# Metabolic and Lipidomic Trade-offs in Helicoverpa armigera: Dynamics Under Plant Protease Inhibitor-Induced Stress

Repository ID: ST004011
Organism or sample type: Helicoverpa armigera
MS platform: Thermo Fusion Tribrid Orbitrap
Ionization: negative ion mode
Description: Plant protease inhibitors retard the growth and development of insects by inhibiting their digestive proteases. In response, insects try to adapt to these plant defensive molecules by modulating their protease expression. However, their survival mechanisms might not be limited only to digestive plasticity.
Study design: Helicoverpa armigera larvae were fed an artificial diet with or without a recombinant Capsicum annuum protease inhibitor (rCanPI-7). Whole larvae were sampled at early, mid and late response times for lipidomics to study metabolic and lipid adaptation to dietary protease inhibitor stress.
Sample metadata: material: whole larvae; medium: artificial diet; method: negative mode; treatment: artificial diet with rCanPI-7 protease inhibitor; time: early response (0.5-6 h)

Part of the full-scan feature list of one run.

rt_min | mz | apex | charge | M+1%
0.96 | 348.896 | 1.5e4 | - | -
0.96 | 411.286 | 1.4e4 | - | -
0.96 | 371.244 | 1.4e4 | - | -
0.96 | 641.464 | 1.4e4 | - | -
0.96 | 423.304 | 1.3e4 | - | -
0.96 | 479.265 | 1.3e4 | - | -
0.96 | 323.148 | 1.2e4 | - | -
0.96 | 296.187 | 1.2e4 | - | -
0.96 | 459.224 | 1.1e4 | - | -
0.96 | 388.270 | 1.1e4 | - | -
0.96 | 414.286 | 9.3e3 | - | -
0.99 | 465.208 | 5.1e4 | 1 | 19
0.99 | 291.197 | 3.6e4 | - | -
0.99 | 331.113 | 3.5e4 | - | -
0.99 | 395.255 | 2.9e4 | 1 | 30
0.99 | 611.284 | 2.7e4 | - | -
0.99 | 278.082 | 2.2e4 | - | -
0.99 | 428.151 | 2.0e4 | - | -
0.99 | 512.299 | 1.9e4 | - | -
0.99 | 571.223 | 1.9e4 | - | -
0.99 | 281.176 | 1.8e4 | - | -
0.99 | 514.248 | 1.6e4 | 1 | 43
0.99 | 390.242 | 1.6e4 | - | -
0.99 | 328.063 | 1.4e4 | - | -
0.99 | 387.192 | 1.3e4 | - | -
0.99 | 447.215 | 1.2e4 | - | -
0.99 | 617.157 | 1.2e4 | - | -
0.99 | 543.280 | 1.0e4 | - | -
0.99 | 639.448 | 1.0e4 | - | -
1.02 | 253.144 | 4.4e4 | - | -
1.02 | 600.352 | 2.9e4 | - | -
1.02 | 357.264 | 2.4e4 | - | -
1.02 | 516.263 | 2.3e4 | - | -
1.02 | 545.242 | 1.9e4 | - | -
1.02 | 309.171 | 1.9e4 | - | -
1.02 | 533.196 | 1.7e4 | - | -
1.02 | 370.260 | 1.5e4 | - | -
1.02 | 497.304 | 1.4e4 | - | -
1.02 | 273.207 | 1.4e4 | - | -
1.02 | 449.231 | 1.4e4 | - | -
1.02 | 341.233 | 1.3e4 | - | -
1.02 | 325.163 | 1.3e4 | - | -
1.02 | 373.179 | 1.1e4 | - | -
1.02 | 295.191 | 1.0e4 | - | -
1.02 | 513.171 | 9.3e3 | - | -
1.05 | 402.286 | 7.7e4 | 1 | 23
1.05 | 313.202 | 4.9e4 | 1 | 19
1.05 | 421.236 | 4.2e4 | - | -
1.05 | 585.039 | 3.8e4 | - | -
1.05 | 343.249 | 2.4e4 | - | -
1.05 | 587.036 | 2.2e4 | 1 | 36
1.05 | 377.195 | 2.0e4 | - | -
1.05 | 475.056 | 1.8e4 | - | -
1.05 | 648.313 | 1.8e4 | - | -
1.05 | 465.249 | 1.6e4 | - | -
1.05 | 532.233 | 1.4e4 | - | -
1.05 | 646.298 | 1.2e4 | - | -
1.05 | 561.093 | 1.1e4 | - | -
1.05 | 353.233 | 1.1e4 | - | -
1.05 | 509.973 | 1.0e4 | - | -
1.05 | 540.329 | 1.0e4 | - | -
1.05 | 488.052 | 9.4e3 | - | -
1.05 | 383.243 | 9.3e3 | - | -
1.08 | 329.047 | 9.2e4 | - | -
1.08 | 399.202 | 5.2e4 | 1 | 23
1.08 | 374.245 | 4.9e4 | 1 | 29
1.08 | 478.318 | 3.4e4 | 1 | 33
1.08 | 297.207 | 2.5e4 | - | -
1.08 | 392.257 | 2.3e4 | - | -
1.08 | 271.191 | 2.0e4 | - | -
1.08 | 503.242 | 1.7e4 | - | -
1.08 | 262.075 | 1.7e4 | - | -
1.08 | 513.271 | 1.6e4 | - | -
1.08 | 222.050 | 1.5e4 | - | -
1.08 | 463.030 | 1.4e4 | - | -
1.08 | 461.033 | 1.2e4 | - | -
1.08 | 581.369 | 1.2e4 | - | -
1.08 | 416.883 | 1.1e4 | - | -
1.08 | 503.286 | 9.7e3 | - | -
1.11 | 485.275 | 8.6e4 | 1 | 29
1.11 | 457.281 | 7.2e4 | 1 | 19
1.11 | 550.313 | 6.1e4 | 1 | 35
1.11 | 480.260 | 5.1e4 | 1 | 23
1.11 | 531.281 | 4.9e4 | - | -
1.11 | 477.307 | 2.9e4 | - | -
1.11 | 659.261 | 2.8e4 | 1 | 24
1.11 | 463.231 | 2.8e4 | - | -
1.11 | 493.289 | 2.3e4 | - | -
1.11 | 296.148 | 1.8e4 | - | -
1.11 | 369.239 | 1.8e4 | - | -
1.11 | 417.182 | 1.7e4 | - | -
1.11 | 501.270 | 1.6e4 | - | -
1.11 | 372.184 | 1.6e4 | - | -
1.11 | 373.193 | 1.5e4 | - | -
1.11 | 355.249 | 1.4e4 | - | -
1.11 | 290.037 | 1.4e4 | - | -
1.11 | 423.234 | 1.3e4 | - | -
1.11 | 358.024 | 1.2e4 | - | -
1.11 | 499.328 | 1.1e4 | - | -
1.11 | 395.980 | 1.1e4 | - | -
1.11 | 441.986 | 1.0e4 | - | -
1.11 | 426.011 | 9.9e3 | - | -
1.11 | 552.858 | 9.8e3 | - | -
1.11 | 497.312 | 9.6e3 | - | -
1.11 | 352.249 | 9.2e3 | - | -
1.11 | 312.019 | 9.2e3 | - | -
1.14 | 458.239 | 9.6e4 | 1 | 29
1.14 | 423.252 | 7.4e4 | 1 | 28
1.14 | 555.227 | 6.6e4 | 1 | 34
1.14 | 523.156 | 5.5e4 | 1 | 24
1.14 | 509.237 | 3.7e4 | 1 | 25
1.14 | 419.221 | 3.3e4 | 1 | 28
1.14 | 468.897 | 2.1e4 | - | -
1.14 | 387.275 | 2.1e4 | - | -
1.14 | 543.226 | 2.0e4 | - | -
1.14 | 400.909 | 2.0e4 | - | -
1.14 | 332.921 | 1.8e4 | - | -
1.14 | 689.427 | 1.7e4 | - | -
1.14 | 395.259 | 1.7e4 | - | -
1.14 | 448.255 | 1.3e4 | - | -
1.14 | 484.871 | 1.3e4 | - | -
1.14 | 301.157 | 1.2e4 | - | -
1.14 | 339.217 | 1.1e4 | - | -
1.14 | 298.247 | 1.0e4 | - | -
1.14 | 355.176 | 1.0e4 | - | -
1.14 | 591.258 | 9.8e3 | - | -
1.14 | 422.240 | 9.7e3 | - | -
1.14 | 283.137 | 9.6e3 | - | -
1.17 | 567.258 | 6.5e4 | 1 | 31
1.17 | 707.474 | 4.6e4 | 1 | 50
1.17 | 351.217 | 4.5e4 | 1 | 17
1.17 | 267.114 | 2.7e4 | - | -
1.17 | 547.258 | 2.6e4 | - | -
1.17 | 325.213 | 1.8e4 | - | -
1.17 | 450.271 | 1.8e4 | - | -
1.17 | 492.333 | 1.5e4 | - | -
1.17 | 385.259 | 1.4e4 | - | -
1.17 | 488.274 | 1.4e4 | - | -
1.17 | 613.300 | 1.3e4 | - | -
1.17 | 236.105 | 1.2e4 | - | -
1.17 | 361.163 | 1.0e4 | - | -
1.17 | 520.910 | 1.0e4 | - | -
1.20 | 299.223 | 3.9e4 | 1 | 24
1.20 | 515.185 | 3.8e4 | 1 | 23
1.20 | 463.172 | 3.0e4 | - | -
1.20 | 369.181 | 1.9e4 | - | -
1.20 | 387.286 | 1.8e4 | - | -
1.20 | 583.173 | 1.5e4 | - | -
1.20 | 699.506 | 1.5e4 | - | -
1.20 | 335.222 | 1.2e4 | - | -
1.20 | 667.134 | 1.1e4 | - | -
1.20 | 484.268 | 1.1e4 | - | -
1.20 | 239.129 | 9.4e3 | - | -
1.20 | 437.169 | 9.4e3 | - | -
1.23 | 447.198 | 8.6e4 | 1 | 24
1.23 | 545.161 | 5.4e4 | 1 | 26
1.23 | 513.091 | 4.9e4 | - | -
1.23 | 395.184 | 4.9e4 | 1 | 22
1.23 | 311.215 | 4.8e4 | 1 | 22
1.23 | 311.233 | 4.6e4 | 1 | 19
1.23 | 521.216 | 4.2e4 | 1 | 24
1.23 | 494.289 | 4.1e4 | 1 | 29
1.23 | 492.237 | 3.9e4 | 1 | 25
1.23 | 475.210 | 3.2e4 | 1 | 29
1.23 | 697.409 | 2.4e4 | - | -
1.23 | 516.294 | 2.4e4 | - | -
1.23 | 531.159 | 2.3e4 | - | -
1.23 | 599.147 | 1.7e4 | - | -
1.23 | 540.248 | 1.7e4 | - | -
1.23 | 499.171 | 1.6e4 | - | -
1.23 | 598.336 | 1.1e4 | - | -
1.23 | 366.150 | 1.1e4 | - | -
1.23 | 419.279 | 1.0e4 | - | -
1.23 | 311.207 | 1.0e4 | - | -
1.23 | 605.406 | 1.0e4 | - | -
1.23 | 462.879 | 9.6e3 | - | -
1.23 | 396.239 | 9.3e3 | - | -
1.26 | 623.453 | 8.3e4 | 1 | 35
1.26 | 263.165 | 6.3e4 | 1 | 15
1.26 | 448.174 | 5.3e4 | 1 | 25
1.26 | 411.148 | 5.1e4 | - | -
1.26 | 582.342 | 5.0e4 | 1 | 29
1.26 | 729.249 | 4.6e4 | 1 | 46
1.26 | 410.140 | 4.6e4 | - | -
1.26 | 559.261 | 3.5e4 | 1 | 35
1.26 | 394.145 | 3.4e4 | - | -
1.26 | 645.435 | 2.6e4 | - | -
1.26 | 470.195 | 2.4e4 | - | -
1.26 | 685.261 | 2.4e4 | 1 | 36
1.26 | 745.223 | 1.9e4 | - | -
1.26 | 437.254 | 1.6e4 | - | -
1.26 | 575.235 | 1.5e4 | - | -
1.26 | 523.319 | 1.5e4 | 1 | 40
1.26 | 509.168 | 1.3e4 | - | -
1.26 | 556.261 | 1.1e4 | - | -
1.26 | 389.254 | 1.1e4 | - | -
1.26 | 757.499 | 1.0e4 | - | -
1.29 | 347.199 | 6.7e4 | 1 | 19
1.29 | 456.146 | 4.9e4 | 1 | 26
1.29 | 363.254 | 4.0e4 | - | -
1.29 | 677.235 | 3.0e4 | 1 | 22
1.29 | 357.228 | 2.9e4 | 1 | 30
1.29 | 333.135 | 2.5e4 | - | -
1.29 | 459.263 | 1.9e4 | - | -
1.29 | 627.249 | 1.8e4 | 1 | 50
1.29 | 535.313 | 1.6e4 | - | -
1.29 | 564.234 | 1.6e4 | - | -
1.29 | 417.169 | 1.6e4 | - | -
1.29 | 469.317 | 1.4e4 | - | -
1.29 | 440.151 | 1.4e4 | - | -
1.29 | 678.290 | 1.3e4 | - | -
1.29 | 254.176 | 1.2e4 | - | -
1.29 | 1187.553 | 1.1e4 | - | -
1.29 | 481.245 | 1.1e4 | - | -
1.29 | 379.225 | 1.1e4 | - | -
1.29 | 396.200 | 1.0e4 | - | -
1.32 | 474.263 | 8.4e4 | 1 | 31
1.32 | 510.284 | 5.4e4 | - | -
1.32 | 593.301 | 2.8e4 | - | -
1.32 | 797.236 | 2.4e4 | 1 | 27
1.32 | 699.425 | 2.1e4 | - | -
1.32 | 441.181 | 1.6e4 | - | -
1.32 | 423.304 | 1.6e4 | - | -
1.32 | 759.515 | 1.4e4 | - | -
1.32 | 471.258 | 1.3e4 | - | -
1.32 | 309.154 | 1.2e4 | - | -
1.32 | 651.232 | 1.1e4 | - | -
1.32 | 813.210 | 1.1e4 | - | -
1.32 | 424.307 | 1.1e4 | - | -
1.32 | 927.486 | 1.1e4 | - | -
1.32 | 311.238 | 1.0e4 | - | -
1.32 | 439.166 | 9.5e3 | - | -
1.35 | 540.234 | 7.5e4 | 1 | 25
1.35 | 384.275 | 5.8e4 | 1 | 29
1.35 | 312.068 | 4.9e4 | - | -
1.35 | 422.231 | 3.9e4 | - | -
1.35 | 608.222 | 3.8e4 | 1 | 34
1.35 | 579.394 | 3.3e4 | - | -
1.35 | 311.210 | 1.9e4 | - | -
1.35 | 607.422 | 1.8e4 | - | -
1.35 | 586.240 | 1.8e4 | - | -
1.35 | 437.267 | 1.4e4 | - | -
1.35 | 624.196 | 1.4e4 | - | -
1.35 | 656.396 | 1.4e4 | - | -
1.35 | 737.533 | 1.1e4 | - | -
1.35 | 409.271 | 1.0e4 | - | -
1.35 | 865.223 | 9.9e3 | - | -
1.38 | 661.276 | 7.6e4 | 1 | 32
1.38 | 413.164 | 7.1e4 | 1 | 14
1.38 | 647.451 | 5.6e4 | 1 | 39
1.38 | 396.161 | 4.9e4 | - | -
1.38 | 313.224 | 4.6e4 | - | -
1.38 | 311.235 | 4.3e4 | - | -
1.38 | 611.399 | 3.5e4 | 1 | 34
1.38 | 702.470 | 2.6e4 | 1 | 56
1.38 | 453.322 | 2.6e4 | 1 | 38
1.38 | 473.221 | 2.2e4 | - | -
1.38 | 715.438 | 2.1e4 | - | -
1.38 | 929.501 | 2.0e4 | 1 | 43
1.38 | 468.237 | 2.0e4 | 1 | 37
1.38 | 424.247 | 2.0e4 | - | -
1.38 | 854.480 | 1.9e4 | - | -
1.38 | 314.229 | 1.8e4 | - | -
1.38 | 433.128 | 1.6e4 | - | -
1.38 | 581.273 | 1.6e4 | - | -
1.38 | 676.209 | 1.5e4 | - | -
1.38 | 391.225 | 1.3e4 | - | -
1.38 | 577.156 | 1.3e4 | - | -
1.38 | 556.209 | 1.2e4 | - | -
1.38 | 467.301 | 1.2e4 | - | -
1.38 | 549.274 | 1.2e4 | - | -
1.38 | 498.253 | 1.1e4 | - | -
1.38 | 426.322 | 1.1e4 | - | -
1.38 | 576.211 | 1.1e4 | - | -
1.38 | 453.235 | 1.0e4 | - | -
1.38 | 609.383 | 1.0e4 | - | -
1.38 | 652.516 | 1.0e4 | - | -
1.41 | 704.486 | 8.0e4 | 1 | 41
1.41 | 435.296 | 6.0e4 | 1 | 22
1.41 | 412.156 | 5.6e4 | - | -
1.41 | 425.266 | 5.2e4 | 1 | 23
1.41 | 371.197 | 4.9e4 | 1 | 19
1.41 | 465.187 | 4.6e4 | 1 | 25
1.41 | 365.140 | 3.4e4 | 1 | 25
1.41 | 382.260 | 3.2e4 | 1 | 25
1.41 | 398.255 | 3.1e4 | 1 | 23
1.41 | 398.216 | 2.9e4 | - | -
1.41 | 560.299 | 2.8e4 | 1 | 34
1.41 | 443.196 | 2.4e4 | 1 | 22
1.41 | 311.598 | 1.7e4 | - | -
1.41 | 426.217 | 1.7e4 | - | -
1.41 | 490.290 | 1.5e4 | - | -
1.41 | 314.891 | 1.5e4 | - | -
1.41 | 876.462 | 1.4e4 | - | -
1.41 | 665.440 | 1.3e4 | - | -
1.41 | 785.442 | 1.3e4 | - | -
1.41 | 339.229 | 1.1e4 | - | -
1.41 | 737.137 | 9.7e3 | - | -
1.41 | 703.537 | 9.4e3 | - | -
1.43 | 517.201 | 8.5e4 | 1 | 22
1.43 | 397.199 | 6.6e4 | 1 | 22
1.43 | 472.247 | 4.3e4 | 1 | 26
1.43 | 532.268 | 3.9e4 | 1 | 26
1.43 | 376.234 | 3.8e4 | - | -
1.43 | 502.258 | 3.3e4 | 1 | 28
1.43 | 533.175 | 3.3e4 | - | -
1.43 | 458.161 | 3.2e4 | - | -
1.43 | 717.454 | 2.3e4 | - | -
1.43 | 359.244 | 2.1e4 | - | -
1.43 | 511.184 | 2.0e4 | - | -
1.43 | 313.255 | 1.8e4 | - | -
1.43 | 411.215 | 1.8e4 | - | -
1.43 | 579.171 | 1.8e4 | - | -
1.43 | 442.166 | 1.6e4 | - | -
1.43 | 313.259 | 1.5e4 | - | -
1.43 | 371.280 | 1.5e4 | - | -
1.43 | 436.282 | 1.4e4 | - | -
1.43 | 345.210 | 1.3e4 | - | -
1.43 | 345.184 | 1.3e4 | - | -
1.43 | 433.197 | 1.2e4 | - | -
1.43 | 558.277 | 1.1e4 | - | -
1.43 | 450.297 | 1.1e4 | - | -
1.43 | 721.163 | 1.1e4 | - | -
1.43 | 647.159 | 1.1e4 | - | -
1.43 | 495.203 | 1.1e4 | - | -
1.43 | 313.216 | 9.7e3 | - | -
1.43 | 663.132 | 9.4e3 | - | -
1.46 | 391.262 | 7.1e4 | 1 | 24
1.46 | 267.196 | 4.7e4 | 1 | 17
1.46 | 585.188 | 4.2e4 | 1 | 27
1.46 | 272.036 | 3.0e4 | - | -
1.46 | 451.270 | 2.5e4 | - | -
1.46 | 301.238 | 2.2e4 | - | -
1.46 | 439.184 | 1.8e4 | - | -
1.46 | 525.335 | 1.6e4 | - | -
1.46 | 507.172 | 1.3e4 | - | -
1.46 | 506.252 | 1.3e4 | - | -
1.46 | 460.247 | 1.2e4 | - | -
1.46 | 454.130 | 1.2e4 | - | -
1.46 | 669.150 | 1.1e4 | - | -
1.46 | 481.151 | 9.1e3 | - | -
1.49 | 601.162 | 1.9e4 | - | -
1.49 | 653.176 | 1.7e4 | - | -
1.49 | 573.245 | 1.2e4 | - | -
1.49 | 394.296 | 1.1e4 | - | -
1.52 | 582.341 | 8.8e4 | 1 | 31
1.52 | 448.247 | 8.7e4 | 1 | 20
1.52 | 405.241 | 7.6e4 | 1 | 23
1.52 | 316.947 | 4.9e4 | - | -
1.52 | 516.273 | 4.2e4 | 1 | 26
1.52 | 248.960 | 4.1e4 | - | -
1.52 | 494.288 | 4.1e4 | - | -
1.52 | 313.251 | 4.0e4 | - | -
1.52 | 384.935 | 3.5e4 | - | -
1.52 | 403.225 | 3.2e4 | 1 | 35
1.52 | 378.918 | 3.1e4 | - | -
1.52 | 386.291 | 3.0e4 | - | -
1.52 | 452.923 | 2.9e4 | - | -
1.52 | 604.287 | 2.3e4 | 1 | 26
1.52 | 394.891 | 2.2e4 | - | -
1.52 | 446.906 | 2.1e4 | - | -
1.52 | 516.234 | 1.7e4 | - | -
1.52 | 514.893 | 1.6e4 | - | -
1.52 | 242.943 | 1.6e4 | - | -
1.52 | 450.263 | 1.5e4 | - | -
1.52 | 268.779 | 1.5e4 | - | -
1.52 | 432.260 | 1.4e4 | - | -
1.52 | 590.310 | 1.2e4 | - | -
1.52 | 637.260 | 1.1e4 | - | -
1.52 | 260.874 | 1.1e4 | - | -
1.52 | 362.941 | 1.1e4 | - | -
1.52 | 536.884 | 1.1e4 | - | -
1.52 | 530.867 | 1.1e4 | - | -
1.52 | 588.898 | 1.0e4 | - | -
1.52 | 326.904 | 9.8e3 | - | -
1.52 | 584.221 | 9.6e3 | - | -
1.55 | 275.169 | 5.8e4 | - | -
1.55 | 619.289 | 5.7e4 | 1 | 36
1.55 | 317.212 | 5.2e4 | 1 | 21
1.55 | 413.254 | 4.7e4 | 1 | 28
1.55 | 427.317 | 3.6e4 | 1 | 23
1.55 | 520.910 | 2.0e4 | - | -
1.55 | 275.202 | 1.9e4 | - | -
1.55 | 310.932 | 1.8e4 | - | -
1.55 | 481.317 | 1.7e4 | - | -
1.55 | 361.199 | 1.6e4 | - | -
1.55 | 270.779 | 1.2e4 | - | -
1.55 | 376.262 | 1.1e4 | - | -
1.55 | 461.312 | 1.0e4 | - | -
1.55 | 299.259 | 1.0e4 | - | -
1.58 | 799.252 | 7.8e4 | 1 | 33
1.58 | 493.289 | 5.1e4 | - | -
1.58 | 679.251 | 4.9e4 | - | -
1.58 | 431.220 | 4.2e4 | 1 | 24
1.58 | 256.192 | 3.9e4 | - | -
1.58 | 747.238 | 3.7e4 | - | -
1.58 | 379.156 | 3.0e4 | - | -
1.58 | 653.248 | 3.0e4 | - | -
1.58 | 793.235 | 2.4e4 | - | -
1.58 | 725.247 | 2.4e4 | - | -
